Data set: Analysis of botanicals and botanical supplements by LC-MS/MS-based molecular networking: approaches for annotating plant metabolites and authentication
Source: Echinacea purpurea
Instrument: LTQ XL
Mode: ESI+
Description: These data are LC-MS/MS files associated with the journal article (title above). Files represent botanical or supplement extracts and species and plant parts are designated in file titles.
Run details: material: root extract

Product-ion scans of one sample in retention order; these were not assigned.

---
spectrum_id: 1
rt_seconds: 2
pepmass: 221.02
mz_values: [72.82,204.99,206.09,221.09,203.08,204.37,193.13,164.93,179.07,206.96,175.09,160.82,122.99,132.91,134.67,150.95,122.18,136.99,177.05,192.06,94.76,157.28]
intensity_values: [1.000,0.609,0.202,0.119,0.110,0.083,0.074,0.061,0.049,0.033,0.029,0.027,0.026,0.020,0.017,0.015,0.014,0.013,0.012,0.012,0.011,0.010]

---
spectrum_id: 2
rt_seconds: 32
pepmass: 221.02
mz_values: [72.90,205.05,206.10,203.06,221.05,165.12,179.07,192.83,95.04,175.00,206.95,178.09,153.07,161.12,120.98,147.02,136.28,133.02,203.95,150.14,162.95,151.01]
intensity_values: [1.000,0.758,0.117,0.099,0.080,0.068,0.063,0.054,0.033,0.020,0.018,0.016,0.015,0.015,0.013,0.013,0.012,0.012,0.011,0.011,0.011,0.010]

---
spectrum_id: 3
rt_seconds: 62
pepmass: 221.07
mz_values: [72.80,204.96,206.15,221.00,203.14,174.93,207.03,132.99,193.00,164.92,178.86,150.77,110.72,153.07,120.85]
intensity_values: [1.000,0.719,0.127,0.114,0.063,0.056,0.055,0.053,0.042,0.039,0.024,0.023,0.020,0.016,0.013]

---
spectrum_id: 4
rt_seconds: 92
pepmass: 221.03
mz_values: [72.85,204.99,205.98,192.98,207.06,203.09,221.15,132.75,179.02,175.11,136.86,108.97,164.91,90.72,94.92,121.06,192.00,176.59,161.20]
intensity_values: [1.000,0.899,0.144,0.090,0.078,0.068,0.058,0.033,0.032,0.029,0.022,0.019,0.018,0.015,0.014,0.014,0.011,0.011,0.010]

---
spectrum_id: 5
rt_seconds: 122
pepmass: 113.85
mz_values: [113.86,72.78,93.48,95.95,70.75,104.70,90.95,84.83,96.86]
intensity_values: [1.000,0.365,0.344,0.248,0.081,0.038,0.031,0.028,0.024]

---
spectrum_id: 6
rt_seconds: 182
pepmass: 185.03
mz_values: [138.91,166.98,148.94,157.05,121.00,185.05,98.85,163.89,143.91,169.93,142.67,128.07,125.10,128.87,106.91,169.05,80.89,114.88,141.05,91.94,110.71,85.84]
intensity_values: [1.000,0.460,0.290,0.272,0.250,0.211,0.125,0.115,0.112,0.100,0.060,0.051,0.051,0.046,0.044,0.042,0.039,0.036,0.035,0.030,0.029,0.026]

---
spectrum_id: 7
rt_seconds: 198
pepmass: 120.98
mz_values: [93.00,120.98,104.92,102.86,100.38,91.03,78.99,54.98]
intensity_values: [1.000,0.671,0.107,0.064,0.044,0.027,0.023,0.011]

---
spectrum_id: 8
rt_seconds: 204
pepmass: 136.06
mz_values: [103.82,135.90,117.91,107.89,106.91,118.92,104.93,93.97,90.83,115.53,114.01,94.86,79.92,57.88]
intensity_values: [1.000,0.686,0.477,0.421,0.418,0.283,0.141,0.129,0.102,0.078,0.066,0.037,0.020,0.018]

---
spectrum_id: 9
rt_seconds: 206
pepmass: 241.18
mz_values: [173.06,155.94,112.99,199.06,130.95,223.01,114.92,114.02,194.83,209.14,199.98,213.04,184.90,143.08,210.97,161.07,224.17,205.21,147.95,182.92,171.27]
intensity_values: [1.000,0.907,0.281,0.243,0.213,0.155,0.093,0.091,0.049,0.039,0.039,0.027,0.021,0.015,0.014,0.014,0.013,0.012,0.011,0.011,0.011]

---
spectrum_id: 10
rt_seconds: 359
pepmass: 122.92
mz_values: [122.96,80.86,94.86,107.94,66.69,92.95,78.71,56.86]
intensity_values: [1.000,0.292,0.256,0.077,0.033,0.031,0.024,0.022]

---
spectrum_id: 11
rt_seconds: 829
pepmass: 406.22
mz_values: [221.01,199.02,176.94,243.06,132.91,154.95,384.30,362.26,264.89,353.11,309.14,123.97,239.21,286.90,145.99,195.06,388.03,168.00,327.23,371.25,161.03,131.00]
intensity_values: [1.000,0.672,0.577,0.473,0.395,0.345,0.263,0.142,0.123,0.087,0.068,0.065,0.059,0.055,0.049,0.043,0.036,0.031,0.029,0.026,0.022,0.018]

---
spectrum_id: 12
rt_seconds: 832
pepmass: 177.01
mz_values: [88.84,132.91,159.00,149.09,135.02,168.02,145.91,124.16,120.93,107.05,154.93,144.89,94.96,130.94,72.85,177.20,86.86,123.01,148.45,101.78,79.12,135.89]
intensity_values: [1.000,0.424,0.304,0.228,0.143,0.128,0.108,0.105,0.040,0.038,0.037,0.035,0.030,0.025,0.022,0.020,0.019,0.019,0.017,0.015,0.013,0.011]
